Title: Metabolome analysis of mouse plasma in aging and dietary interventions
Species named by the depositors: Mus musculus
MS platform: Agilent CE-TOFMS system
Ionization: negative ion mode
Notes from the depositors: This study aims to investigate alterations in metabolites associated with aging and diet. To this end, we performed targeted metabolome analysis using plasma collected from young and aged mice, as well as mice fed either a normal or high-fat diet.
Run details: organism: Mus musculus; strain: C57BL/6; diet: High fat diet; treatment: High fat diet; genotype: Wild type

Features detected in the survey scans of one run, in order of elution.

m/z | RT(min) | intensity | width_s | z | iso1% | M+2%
121.586 | 6.90 | 1.8e3 | 7 | - | - | -
118.768 | 6.90 | 1.6e3 | 6 | - | - | -
92.229 | 6.91 | 4.1e3 | 4 | - | - | -
61.185 | 6.91 | 2.4e3 | 8 | - | - | -
61.222 | 6.91 | 2.2e3 | 3 | - | - | -
120.517 | 6.95 | 3.8e3 | 6 | - | - | -
118.704 | 6.96 | 1.5e3 | 7 | - | - | -
134.044 | 6.97 | 2.8e3 | 41 | - | - | -
61.226 | 6.97 | 2.2e3 | 3 | - | - | -
61.810 | 6.97 | 1.4e3 | 9 | - | - | -
77.996 | 6.99 | 4.7e3 | 112 | - | - | -
61.090 | 6.99 | 3.1e3 | 16 | - | - | -
120.843 | 6.99 | 2.6e3 | 5 | - | - | -
120.875 | 7.00 | 2.6e3 | 5 | - | - | -
118.192 | 7.01 | 2.0e3 | 8 | - | - | -
118.603 | 7.01 | 1.8e3 | 7 | - | - | -
58.941 | 7.02 | 4.6e3 | 9 | - | - | -
58.900 | 7.02 | 4.0e3 | 5 | - | - | -
58.700 | 7.02 | 4.0e3 | 5 | - | - | -
155.004 | 7.02 | 1.8e3 | 67 | - | - | -
61.527 | 7.03 | 1.7e3 | 5 | - | - | -
120.715 | 7.04 | 3.0e3 | 5 | - | - | -
61.130 | 7.04 | 2.6e3 | 7 | - | - | -
92.470 | 7.04 | 2.2e3 | 8 | - | - | -
60.166 | 7.06 | 6.8e3 | 27 | - | - | -
118.971 | 7.06 | 1.6e3 | 7 | - | - | -
666.026 | 7.06 | 1.5e3 | 31 | - | - | -
58.785 | 7.08 | 4.1e3 | 12 | - | - | -
60.654 | 7.08 | 3.3e3 | 4 | - | - | -
121.560 | 7.08 | 1.7e3 | 4 | - | - | -
118.628 | 7.09 | 1.7e3 | 3 | - | - | -
92.291 | 7.10 | 3.5e3 | 5 | - | - | -
92.336 | 7.10 | 3.0e3 | 5 | - | - | -
60.795 | 7.10 | 2.9e3 | 7 | - | - | -
194.984 | 7.11 | 2.8e3 | 12 | - | - | -
118.173 | 7.12 | 2.1e3 | 8 | - | - | -
77.022 | 7.12 | 1.7e3 | 10 | - | - | -
60.564 | 7.15 | 3.8e3 | 5 | - | - | -
59.950 | 7.16 | 7.2e3 | 6 | - | - | -
60.184 | 7.16 | 6.5e3 | 23 | - | - | -
121.278 | 7.16 | 2.1e3 | 5 | - | - | -
152.060 | 7.18 | 2.0e3 | 8 | - | - | -
106.025 | 7.18 | 2.0e3 | 13 | - | - | -
61.409 | 7.18 | 1.8e3 | 5 | - | - | -
121.522 | 7.18 | 1.7e3 | 9 | - | - | -
60.143 | 7.19 | 7.2e3 | 5 | - | - | -
92.224 | 7.19 | 4.5e3 | 5 | - | - | -
61.833 | 7.19 | 1.5e3 | 5 | - | - | -
61.154 | 7.20 | 2.5e3 | 6 | - | - | -
194.988 | 7.20 | 2.5e3 | 5 | - | - | -
123.993 | 7.20 | 1.7e3 | 5 | - | - | -
92.291 | 7.21 | 3.3e3 | 7 | - | - | -
62.028 | 7.22 | 2.4e3 | 5 | - | - | -
118.958 | 7.22 | 1.6e3 | 4 | - | - | -
118.869 | 7.22 | 1.6e3 | 5 | - | - | -
118.895 | 7.23 | 1.7e3 | 5 | - | - | -
120.472 | 7.24 | 4.1e3 | 7 | - | - | -
60.754 | 7.24 | 3.0e3 | 6 | - | - | -
120.920 | 7.24 | 2.4e3 | 11 | - | - | -
60.292 | 7.25 | 5.5e3 | 6 | - | - | -
152.060 | 7.28 | 1.9e3 | 12 | - | - | -
120.173 | 7.30 | 7.1e3 | 9 | - | - | -
58.624 | 7.30 | 3.6e3 | 7 | - | - | -
120.690 | 7.30 | 3.1e3 | 7 | - | - | -
92.162 | 7.31 | 9.7e3 | 5 | - | - | -
58.937 | 7.31 | 4.5e3 | 14 | - | - | -
62.024 | 7.31 | 2.2e3 | 3 | - | - | -
60.573 | 7.32 | 3.5e3 | 7 | - | - | -
121.195 | 7.32 | 2.2e3 | 5 | - | - | -
61.550 | 7.34 | 1.6e3 | 6 | - | - | -
61.815 | 7.34 | 1.4e3 | 3 | - | - | -
122.032 | 7.35 | 2.8e3 | 5 | - | - | -
60.117 | 7.36 | 8.5e3 | 5 | - | - | -
60.564 | 7.36 | 3.5e3 | 6 | - | - | -
118.921 | 7.36 | 1.8e3 | 5 | - | - | -
154.999 | 7.39 | 1.4e3 | 10 | - | - | -
655.986 | 7.40 | 1.5e3 | 9 | - | - | -
59.954 | 7.41 | 7.5e3 | 4 | - | - | -
58.811 | 7.41 | 4.2e3 | 5 | - | - | -
120.536 | 7.41 | 3.7e3 | 7 | - | - | -
121.175 | 7.41 | 2.4e3 | 6 | - | - | -
121.419 | 7.41 | 1.8e3 | 3 | - | - | -
106.025 | 7.41 | 1.7e3 | 5 | - | - | -
119.988 | 7.43 | 5.9e3 | 5 | - | - | -
119.943 | 7.44 | 6.7e3 | 4 | - | - | -
121.374 | 7.45 | 1.9e3 | 5 | - | - | -
92.133 | 7.46 | 1.0e4 | 14 | - | - | -
121.560 | 7.46 | 1.7e3 | 4 | - | - | -
60.600 | 7.48 | 3.6e3 | 8 | - | - | -
120.690 | 7.48 | 3.0e3 | 5 | - | - | -
121.624 | 7.48 | 1.5e3 | 9 | - | - | -
60.283 | 7.49 | 5.4e3 | 10 | - | - | -
58.972 | 7.50 | 4.0e3 | 5 | - | - | -
61.245 | 7.50 | 2.2e3 | 7 | - | - | -
91.038 | 7.51 | 1.8e3 | 7 | - | - | -
120.728 | 7.52 | 2.9e3 | 7 | - | - | -
77.023 | 7.52 | 1.5e3 | 18 | - | - | -
106.021 | 7.54 | 2.1e3 | 24 | - | - | -
61.600 | 7.54 | 1.6e3 | 5 | - | - | -
60.184 | 7.55 | 6.5e3 | 4 | - | - | -
60.310 | 7.57 | 5.1e3 | 5 | - | - | -
120.824 | 7.58 | 2.5e3 | 5 | - | - | -
61.226 | 7.58 | 2.1e3 | 4 | - | - | -
119.860 | 7.59 | 7.8e3 | 5 | - | - | -
60.211 | 7.59 | 6.5e3 | 6 | - | - | -
121.823 | 7.59 | 1.4e3 | 7 | - | - | -
118.933 | 7.62 | 1.8e3 | 9 | - | - | -
58.883 | 7.63 | 4.3e3 | 5 | - | - | -
60.691 | 7.63 | 3.2e3 | 5 | - | - | -
92.162 | 7.64 | 5.4e3 | 5 | - | - | -
121.143 | 7.64 | 2.6e3 | 5 | - | - | -
61.637 | 7.64 | 1.6e3 | 13 | - | - | -
61.427 | 7.65 | 1.9e3 | 7 | - | - | -
152.064 | 7.65 | 1.8e3 | 10 | - | - | -
92.638 | 7.65 | 1.5e3 | 7 | - | - | -
60.537 | 7.67 | 3.8e3 | 5 | - | - | -
61.281 | 7.67 | 2.1e3 | 5 | - | - | -
61.600 | 7.67 | 1.6e3 | 9 | - | - | -
60.229 | 7.68 | 6.1e3 | 5 | - | - | -
134.044 | 7.68 | 2.3e3 | 55 | - | - | -
121.522 | 7.68 | 1.6e3 | 7 | - | - | -
120.173 | 7.69 | 6.9e3 | 11 | - | - | -
61.454 | 7.71 | 1.7e3 | 6 | - | - | -
92.682 | 7.72 | 1.4e3 | 5 | - | - | -
60.184 | 7.73 | 6.6e3 | 11 | - | - | -
60.940 | 7.74 | 2.5e3 | 4 | - | - | -
92.582 | 7.74 | 1.9e3 | 6 | - | - | -
118.533 | 7.74 | 1.8e3 | 5 | - | - | -
77.022 | 7.74 | 1.5e3 | 8 | - | - | -
60.668 | 7.75 | 3.3e3 | 6 | - | - | -
121.343 | 7.75 | 1.8e3 | 5 | - | - | -
92.291 | 7.77 | 3.2e3 | 6 | - | - | -
72.989 | 7.77 | 1.5e3 | 18 | - | - | -
61.509 | 7.78 | 1.7e3 | 7 | - | - | -
92.147 | 7.79 | 1.0e4 | 7 | - | - | -
60.148 | 7.79 | 7.2e3 | 8 | - | - | -
92.408 | 7.79 | 3.0e3 | 6 | - | - | -
118.229 | 7.79 | 1.9e3 | 9 | - | - | -
60.188 | 7.80 | 6.7e3 | 5 | - | - | -
60.758 | 7.80 | 3.1e3 | 6 | - | - | -
120.670 | 7.81 | 3.0e3 | 5 | - | - | -
60.890 | 7.81 | 2.6e3 | 10 | - | - | -
118.685 | 7.82 | 1.7e3 | 11 | - | - | -
194.984 | 7.84 | 2.0e3 | 17 | - | - | -
152.064 | 7.84 | 1.9e3 | 13 | - | - | -
60.691 | 7.85 | 3.1e3 | 6 | - | - | -
61.208 | 7.85 | 2.2e3 | 5 | - | - | -
118.337 | 7.85 | 1.8e3 | 5 | - | - | -
65.997 | 7.85 | 1.6e3 | 16 | - | - | -
92.133 | 7.87 | 1.0e4 | 27 | - | - | -
59.886 | 7.87 | 8.5e3 | 8 | - | - | -
92.191 | 7.87 | 4.6e3 | 10 | - | - | -
124.036 | 7.87 | 2.2e3 | 37 | - | - | -
92.504 | 7.90 | 2.1e3 | 6 | - | - | -
61.655 | 7.90 | 1.5e3 | 4 | - | - | -
121.662 | 7.91 | 1.5e3 | 6 | - | - | -
59.791 | 7.92 | 1.0e4 | 6 | - | - | -
60.184 | 7.92 | 6.5e3 | 7 | - | - | -
60.464 | 7.92 | 4.4e3 | 7 | - | - | -
58.914 | 7.92 | 4.0e3 | 9 | - | - | -
59.860 | 7.93 | 8.6e3 | 4 | - | - | -
94.018 | 7.93 | 4.0e3 | 5 | - | - | -
92.470 | 7.93 | 2.4e3 | 7 | - | - | -
61.090 | 7.94 | 2.9e3 | 9 | - | - | -
121.483 | 7.94 | 1.6e3 | 5 | - | - | -
118.261 | 7.95 | 2.0e3 | 6 | - | - | -
120.274 | 7.97 | 5.0e3 | 7 | - | - | -
120.358 | 7.98 | 4.5e3 | 9 | - | - | -
120.773 | 7.99 | 2.7e3 | 5 | - | - | -
58.794 | 8.01 | 4.1e3 | 6 | - | - | -
118.838 | 8.01 | 1.6e3 | 5 | - | - | -
58.736 | 8.03 | 4.2e3 | 5 | - | - | -
58.820 | 8.03 | 4.2e3 | 4 | - | - | -
118.964 | 8.04 | 1.7e3 | 8 | - | - | -
77.022 | 8.04 | 1.6e3 | 15 | - | - | -
121.791 | 8.04 | 1.6e3 | 5 | - | - | -
121.516 | 8.05 | 1.6e3 | 6 | - | - | -
120.779 | 8.08 | 2.7e3 | 5 | - | - | -
120.173 | 8.09 | 7.0e3 | 7 | - | - | -
92.191 | 8.09 | 5.4e3 | 3 | - | - | -
61.573 | 8.09 | 1.7e3 | 10 | - | - | -
152.060 | 8.09 | 1.4e3 | 12 | - | - | -
121.573 | 8.09 | 1.4e3 | 4 | - | - | -
92.162 | 8.10 | 5.9e3 | 4 | - | - | -
61.399 | 8.10 | 2.0e3 | 8 | - | - | -
72.993 | 8.10 | 1.5e3 | 8 | - | - | -
92.133 | 8.11 | 1.0e4 | 12 | - | - | -
72.996 | 8.11 | 1.4e3 | 7 | - | - | -
60.836 | 8.12 | 2.8e3 | 6 | - | - | -
120.440 | 8.13 | 4.1e3 | 7 | - | - | -
58.705 | 8.13 | 4.0e3 | 7 | - | - | -
121.176 | 8.13 | 2.3e3 | 9 | - | - | -
118.927 | 8.14 | 1.7e3 | 15 | - | - | -
58.838 | 8.17 | 4.2e3 | 15 | - | - | -
92.247 | 8.18 | 3.6e3 | 3 | - | - | -
120.173 | 8.19 | 6.8e3 | 7 | - | - | -
61.208 | 8.19 | 2.2e3 | 5 | - | - | -
120.530 | 8.20 | 3.5e3 | 5 | - | - | -
60.772 | 8.20 | 2.9e3 | 9 | - | - | -
118.470 | 8.21 | 1.8e3 | 7 | - | - | -
96.970 | 8.22 | 1.0e4 | 5 | - | - | -
58.807 | 8.22 | 4.1e3 | 5 | - | - | -
120.875 | 8.22 | 2.4e3 | 9 | - | - | -
121.259 | 8.22 | 2.0e3 | 6 | - | - | -
118.971 | 8.22 | 1.6e3 | 8 | - | - | -
120.307 | 8.23 | 4.6e3 | 7 | - | - | -
59.761 | 8.26 | 1.1e4 | 6 | - | - | -
60.338 | 8.26 | 4.8e3 | 6 | - | - | -
60.736 | 8.26 | 3.2e3 | 5 | - | - | -
60.831 | 8.26 | 2.7e3 | 5 | - | - | -
106.021 | 8.26 | 1.6e3 | 25 | - | - | -
60.527 | 8.27 | 3.7e3 | 5 | - | - | -
61.623 | 8.27 | 1.7e3 | 9 | - | - | -
62.032 | 8.28 | 2.1e3 | 11 | - | - | -
59.859 | 8.29 | 8.7e3 | 11 | - | - | -
92.336 | 8.31 | 3.1e3 | 7 | - | - | -
60.749 | 8.31 | 2.8e3 | 8 | - | - | -
72.996 | 8.31 | 1.6e3 | 5 | - | - | -
120.792 | 8.33 | 2.7e3 | 9 | - | - | -
118.223 | 8.33 | 1.8e3 | 5 | - | - | -
61.710 | 8.33 | 1.5e3 | 4 | - | - | -
60.935 | 8.34 | 2.4e3 | 5 | - | - | -
92.313 | 8.36 | 3.3e3 | 9 | - | - | -
60.713 | 8.37 | 2.9e3 | 5 | - | - | -
91.042 | 8.37 | 2.1e3 | 5 | - | - | -
655.991 | 8.37 | 1.7e3 | 25 | - | - | -
60.166 | 8.38 | 6.7e3 | 9 | - | - | -
128.999 | 8.38 | 2.3e3 | 21 | - | - | -
58.512 | 8.40 | 2.4e3 | 6 | - | - | -
61.646 | 8.40 | 1.5e3 | 6 | - | - | -
58.736 | 8.41 | 4.2e3 | 6 | - | - | -
118.299 | 8.41 | 1.8e3 | 7 | - | - | -
118.882 | 8.41 | 1.5e3 | 7 | - | - | -
61.226 | 8.42 | 2.0e3 | 4 | - | - | -
61.491 | 8.42 | 1.6e3 | 5 | - | - | -
118.249 | 8.43 | 1.9e3 | 7 | - | - | -
121.541 | 8.43 | 1.5e3 | 7 | - | - | -
119.796 | 8.46 | 8.0e3 | 5 | - | - | -
58.771 | 8.46 | 4.1e3 | 7 | - | - | -
60.681 | 8.46 | 3.2e3 | 5 | - | - | -
61.664 | 8.46 | 1.6e3 | 5 | - | - | -
61.108 | 8.47 | 2.8e3 | 9 | - | - | -
118.059 | 8.48 | 1.6e3 | 7 | - | - | -
77.025 | 8.48 | 1.5e3 | 5 | - | - | -
92.191 | 8.49 | 4.6e3 | 6 | - | - | -
124.036 | 8.49 | 2.2e3 | 23 | - | - | -
62.085 | 8.49 | 1.4e3 | 5 | - | - | -
58.767 | 8.50 | 4.0e3 | 5 | - | - | -
61.327 | 8.50 | 1.9e3 | 6 | - | - | -
72.995 | 8.50 | 1.7e3 | 11 | - | - | -
59.783 | 8.51 | 9.9e3 | 3 | - | - | -
60.184 | 8.51 | 6.5e3 | 6 | - | - | -
60.799 | 8.51 | 2.8e3 | 7 | - | - | -
92.369 | 8.51 | 2.6e3 | 5 | - | - | -
61.181 | 8.51 | 2.2e3 | 5 | - | - | -
61.336 | 8.51 | 1.8e3 | 4 | - | - | -
58.793 | 8.52 | 4.0e3 | 9 | - | - | -
655.995 | 8.52 | 1.6e3 | 12 | - | - | -
60.523 | 8.53 | 3.8e3 | 6 | - | - | -
61.445 | 8.54 | 1.8e3 | 5 | - | - | -
92.162 | 8.56 | 5.5e3 | 11 | - | - | -
120.434 | 8.56 | 3.9e3 | 7 | - | - | -
58.901 | 8.58 | 3.8e3 | 5 | - | - | -
60.745 | 8.59 | 2.9e3 | 5 | - | - | -
80.976 | 8.59 | 2.8e3 | 82 | - | - | -
118.495 | 8.59 | 1.7e3 | 5 | - | - | -
61.733 | 8.59 | 1.5e3 | 6 | - | - | -
117.965 | 8.59 | 1.4e3 | 4 | - | - | -
92.313 | 8.60 | 3.4e3 | 14 | - | - | -
77.024 | 8.61 | 1.4e3 | 7 | - | - | -
61.172 | 8.62 | 2.2e3 | 5 | - | - | -
61.820 | 8.62 | 1.4e3 | 7 | - | - | -
60.455 | 8.63 | 4.2e3 | 7 | - | - | -
60.527 | 8.63 | 3.9e3 | 5 | - | - | -
58.910 | 8.66 | 3.9e3 | 5 | - | - | -
60.496 | 8.66 | 3.9e3 | 9 | - | - | -
120.984 | 8.66 | 2.3e3 | 7 | - | - | -
120.869 | 8.67 | 2.4e3 | 7 | - | - | -
121.355 | 8.67 | 1.8e3 | 9 | - | - | -
61.563 | 8.67 | 1.6e3 | 5 | - | - | -
194.984 | 8.67 | 1.5e3 | 11 | - | - | -
118.224 | 8.68 | 1.8e3 | 7 | - | - | -
72.996 | 8.70 | 1.7e3 | 5 | - | - | -
118.939 | 8.70 | 1.5e3 | 9 | - | - | -
92.291 | 8.71 | 3.5e3 | 6 | - | - | -
134.047 | 8.72 | 1.8e3 | 9 | - | - | -
121.381 | 8.72 | 1.7e3 | 5 | - | - | -
118.793 | 8.72 | 1.6e3 | 17 | - | - | -
655.988 | 8.72 | 1.6e3 | 13 | - | - | -
121.278 | 8.75 | 1.8e3 | 4 | - | - | -
121.624 | 8.75 | 1.4e3 | 4 | - | - | -
118.615 | 8.76 | 1.7e3 | 7 | - | - | -
67.968 | 8.77 | 9.5e3 | 49 | - | - | -
69.965 | 8.79 | 5.3e3 | 27 | - | - | -
98.968 | 8.79 | 4.1e3 | 91 | - | - | -
74.939 | 8.80 | 1.0e4 | 3 | - | - | -
92.403 | 8.80 | 2.5e3 | 8 | - | - | -
124.035 | 8.80 | 2.3e3 | 9 | - | - | -
60.129 | 8.81 | 9.1e3 | 5 | - | - | -
123.990 | 8.81 | 2.5e3 | 8 | - | - | -
120.690 | 8.82 | 3.0e3 | 5 | - | - | -
61.240 | 8.82 | 2.2e3 | 5 | - | - | -
60.591 | 8.83 | 3.6e3 | 8 | - | - | -
92.133 | 8.85 | 1.0e4 | 15 | 1 | 11 | -
60.166 | 8.85 | 6.9e3 | 21 | - | - | -
122.031 | 8.85 | 2.5e3 | 8 | - | - | -
152.064 | 8.85 | 1.9e3 | 49 | - | - | -
61.586 | 8.85 | 1.7e3 | 8 | - | - | -
58.941 | 8.86 | 4.8e3 | 5 | - | - | -
61.117 | 8.86 | 2.7e3 | 5 | - | - | -
62.028 | 8.86 | 2.4e3 | 9 | - | - | -
61.272 | 8.86 | 2.1e3 | 7 | - | - | -
120.804 | 8.87 | 2.7e3 | 7 | - | - | -
134.043 | 8.87 | 2.4e3 | 15 | - | - | -
62.094 | 8.88 | 1.4e3 | 5 | - | - | -
92.218 | 8.89 | 4.1e3 | 8 | - | - | -
121.701 | 8.90 | 1.5e3 | 11 | - | - | -
120.173 | 8.91 | 7.2e3 | 5 | - | - | -
110.973 | 8.91 | 4.9e3 | 9 | - | - | -
208.945 | 8.91 | 1.5e3 | 6 | - | - | -
124.955 | 8.92 | 2.8e3 | 7 | - | - | -
61.454 | 8.92 | 1.8e3 | 6 | - | - | -
196.925 | 8.93 | 3.6e3 | 5 | - | - | -
124.952 | 8.93 | 3.4e3 | 7 | - | - | -
121.291 | 8.93 | 2.2e3 | 11 | - | - | -
79.957 | 8.95 | 2.1e3 | 6 | - | - | -
98.960 | 8.96 | 6.5e3 | 5 | - | - | -
57.979 | 8.96 | 6.2e3 | 5 | - | - | -
120.951 | 8.97 | 2.5e3 | 7 | - | - | -
121.605 | 8.97 | 1.6e3 | 6 | - | - | -
118.470 | 8.98 | 1.9e3 | 5 | - | - | -
60.184 | 8.99 | 6.6e3 | 5 | - | - | -
152.059 | 8.99 | 1.7e3 | 4 | - | - | -
120.434 | 9.00 | 4.3e3 | 5 | - | - | -
118.261 | 9.00 | 2.0e3 | 10 | - | - | -
61.687 | 9.00 | 1.6e3 | 10 | - | - | -
120.881 | 9.01 | 2.6e3 | 5 | - | - | -
118.755 | 9.01 | 1.6e3 | 3 | - | - | -
60.166 | 9.02 | 6.7e3 | 14 | - | - | -
118.590 | 9.03 | 1.7e3 | 5 | - | - | -
61.728 | 9.03 | 1.5e3 | 7 | - | - | -
120.645 | 9.05 | 3.2e3 | 7 | - | - | -
61.299 | 9.05 | 2.1e3 | 5 | - | - | -
119.898 | 9.06 | 7.1e3 | 7 | - | - | -
77.996 | 9.06 | 4.3e3 | 70 | - | - | -
92.470 | 9.06 | 2.4e3 | 7 | - | - | -
61.208 | 9.06 | 2.2e3 | 4 | - | - | -
65.998 | 9.06 | 1.4e3 | 9 | - | - | -
61.089 | 9.07 | 3.2e3 | 7 | - | - | -
118.927 | 9.07 | 1.7e3 | 5 | - | - | -
61.710 | 9.08 | 1.5e3 | 4 | - | - | -
58.972 | 9.09 | 4.5e3 | 4 | - | - | -
58.874 | 9.09 | 3.9e3 | 3 | - | - | -
92.604 | 9.09 | 1.6e3 | 5 | - | - | -
120.344 | 9.10 | 4.9e3 | 7 | - | - | -
94.018 | 9.10 | 4.3e3 | 5 | - | - | -
152.059 | 9.10 | 1.8e3 | 5 | - | - | -
106.025 | 9.10 | 1.8e3 | 6 | - | - | -
118.388 | 9.10 | 1.7e3 | 5 | - | - | -
60.690 | 9.11 | 3.3e3 | 5 | - | - | -
120.792 | 9.11 | 2.9e3 | 4 | - | - | -
62.032 | 9.11 | 2.6e3 | 7 | - | - | -
120.971 | 9.11 | 2.4e3 | 4 | - | - | -
121.586 | 9.11 | 1.6e3 | 7 | - | - | -
121.227 | 9.13 | 2.2e3 | 5 | - | - | -
120.913 | 9.15 | 2.5e3 | 7 | - | - | -
106.021 | 9.15 | 1.9e3 | 15 | - | - | -
118.242 | 9.15 | 1.9e3 | 7 | - | - | -
123.993 | 9.15 | 1.8e3 | 7 | - | - | -
92.133 | 9.16 | 1.1e4 | 15 | - | - | -
61.650 | 9.16 | 1.6e3 | 7 | - | - | -
61.692 | 9.16 | 1.6e3 | 6 | - | - | -
94.991 | 9.17 | 2.7e3 | 5 | - | - | -
60.121 | 9.18 | 9.1e3 | 17 | - | - | -
61.865 | 9.18 | 1.5e3 | 3 | - | - | -
118.552 | 9.20 | 1.7e3 | 5 | - | - | -
98.968 | 9.20 | 1.4e3 | 19 | - | - | -
120.664 | 9.21 | 3.3e3 | 7 | - | - | -
58.660 | 9.22 | 4.0e3 | 5 | - | - | -
144.996 | 9.22 | 2.3e3 | 31 | - | - | -
92.291 | 9.24 | 3.4e3 | 5 | - | - | -
121.304 | 9.24 | 2.2e3 | 6 | - | - | -
120.568 | 9.25 | 3.6e3 | 7 | - | - | -
92.269 | 9.25 | 3.5e3 | 6 | - | - | -
60.772 | 9.25 | 3.1e3 | 5 | - | - | -
118.869 | 9.26 | 1.6e3 | 4 | - | - | -
121.483 | 9.29 | 1.7e3 | 4 | - | - | -
155.004 | 9.30 | 1.8e3 | 72 | - | - | -
94.991 | 9.31 | 2.7e3 | 21 | - | - | -
144.991 | 9.31 | 2.3e3 | 10 | - | - | -
92.190 | 9.32 | 4.4e3 | 7 | - | - | -
106.021 | 9.34 | 1.9e3 | 20 | - | - | -
124.036 | 9.35 | 2.5e3 | 63 | - | - | -
123.993 | 9.35 | 1.7e3 | 20 | - | - | -
61.591 | 9.35 | 1.7e3 | 5 | - | - | -
59.950 | 9.36 | 7.5e3 | 7 | - | - | -
60.229 | 9.36 | 6.3e3 | 7 | - | - | -
60.351 | 9.37 | 5.1e3 | 4 | - | - | -
92.224 | 9.37 | 3.9e3 | 3 | - | - | -
120.542 | 9.37 | 3.7e3 | 7 | - | - | -
